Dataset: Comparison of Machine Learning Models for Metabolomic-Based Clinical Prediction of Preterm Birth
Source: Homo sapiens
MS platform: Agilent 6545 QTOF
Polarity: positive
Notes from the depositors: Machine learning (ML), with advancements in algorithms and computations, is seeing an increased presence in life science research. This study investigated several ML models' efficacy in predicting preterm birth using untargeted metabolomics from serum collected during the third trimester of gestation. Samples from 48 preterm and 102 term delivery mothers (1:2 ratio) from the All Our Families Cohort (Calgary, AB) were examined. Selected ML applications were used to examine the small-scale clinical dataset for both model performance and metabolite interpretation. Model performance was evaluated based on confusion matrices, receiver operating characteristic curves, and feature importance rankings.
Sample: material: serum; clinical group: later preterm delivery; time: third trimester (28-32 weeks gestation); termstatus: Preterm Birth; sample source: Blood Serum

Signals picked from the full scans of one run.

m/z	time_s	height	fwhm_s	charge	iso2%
107.541	177	8.0e2	4	-	-
290.158	177	7.0e2	7	-	-
87.028	177	6.9e2	4	-	-
279.074	178	3.0e3	4	1	-
117.039	178	3.4e3	4	-	-
219.053	178	2.0e3	4	-	-
158.002	178	1.2e3	101	-	-
333.200	178	6.1e2	4	-	-
84.959	179	1.9e3	172	-	-
181.047	179	2.1e3	7	-	-
138.053	179	2.0e3	6	-	-
116.070	179	1.2e3	7	-	-
133.051	179	6.5e2	4	-	-
220.117	179	1.4e3	4	-	-
155.068	179	8.1e2	11	-	-
255.083	179	6.3e2	18	-	-
379.710	180	2.2e3	3	2	-
178.123	180	6.6e2	19	-	-
242.100	180	2.2e3	5	-	-
273.093	180	1.3e3	4	-	-
212.128	180	1.0e3	10	-	-
188.031	180	8.5e2	6	-	-
180.063	180	2.4e3	13	-	-
125.986	181	3.7e3	169	-	-
270.143	181	6.0e2	4	-	-
147.030	181	1.3e3	44	-	-
101.949	181	9.5e2	121	-	-
395.177	181	8.8e2	7	-	-
228.120	181	8.7e2	5	-	-
437.310	181	1.3e3	3	1	-
122.964	181	7.8e2	118	-	-
223.106	181	7.5e2	4	-	-
231.083	182	2.3e3	4	-	-
289.125	182	9.7e2	5	-	-
305.119	182	8.5e2	6	-	-
210.074	182	5.9e2	18	-	-
249.159	182	1.5e3	5	-	-
203.088	182	1.3e3	4	-	-
291.131	182	7.5e2	8	-	-
249.064	182	6.3e2	5	-	-
138.091	182	5.8e2	7	-	-
68.993	182	2.7e3	157	-	-
121.520	182	8.2e2	4	-	-
173.079	183	1.8e3	4	-	-
146.117	183	1.3e3	4	-	-
211.143	183	1.0e3	5	-	-
339.190	183	6.1e2	5	-	-
110.059	183	5.8e2	7	-	-
104.008	183	6.5e2	48	-	-
232.153	183	4.1e3	4	1	-
218.138	183	9.9e2	5	-	-
269.118	184	9.2e2	4	-	-
170.081	184	2.0e3	6	-	-
238.106	184	1.8e3	5	-	-
254.099	185	8.2e2	5	-	-
140.068	185	4.2e3	7	-	-
257.098	185	3.2e3	5	-	-
201.073	185	1.9e3	6	-	-
170.118	185	1.6e3	4	-	-
257.148	185	1.1e3	5	-	-
334.110	185	1.1e3	3	-	-
107.966	185	1.0e3	4	-	-
193.045	185	9.5e2	3	-	-
293.146	185	1.5e3	4	-	-
163.034	185	1.2e3	6	-	-
190.047	185	9.9e2	4	-	-
261.012	185	9.8e2	3	-	-
90.976	185	8.2e2	4	-	-
130.526	186	3.8e3	4	-	-
151.040	186	3.8e3	3	2	-
176.073	186	2.5e3	5	-	-
110.013	186	2.3e3	4	-	-
239.088	186	2.2e3	4	1	-
156.037	186	2.0e3	4	-	-
288.031	186	1.8e3	3	-	-
337.172	186	1.7e3	5	-	-
451.104	186	1.5e3	2	-	-
225.036	186	1.2e3	3	-	-
343.097	186	1.2e3	3	-	-
265.023	186	1.2e3	4	-	-
203.053	186	1.1e3	3	-	-
387.123	186	1.1e3	2	-	-
207.060	186	1.0e3	3	-	-
200.045	186	9.2e2	3	-	-
373.108	186	7.1e2	3	-	-
138.513	186	6.8e2	4	-	-
230.039	186	6.2e2	3	-	-
229.069	186	4.1e3	6	1	-
279.131	186	2.7e3	5	1	-
339.027	186	1.6e3	3	-	-
276.143	186	7.5e2	5	-	-
320.164	186	7.0e2	17	-	-
279.169	186	6.0e2	4	-	-
387.199	186	6.8e2	8	-	-
351.150	186	5.8e2	7	-	-
169.097	187	1.7e3	4	-	-
357.076	187	6.7e2	3	-	-
201.109	187	1.0e3	5	-	-
144.102	187	9.5e2	5	-	-
172.133	188	8.7e2	3	-	-
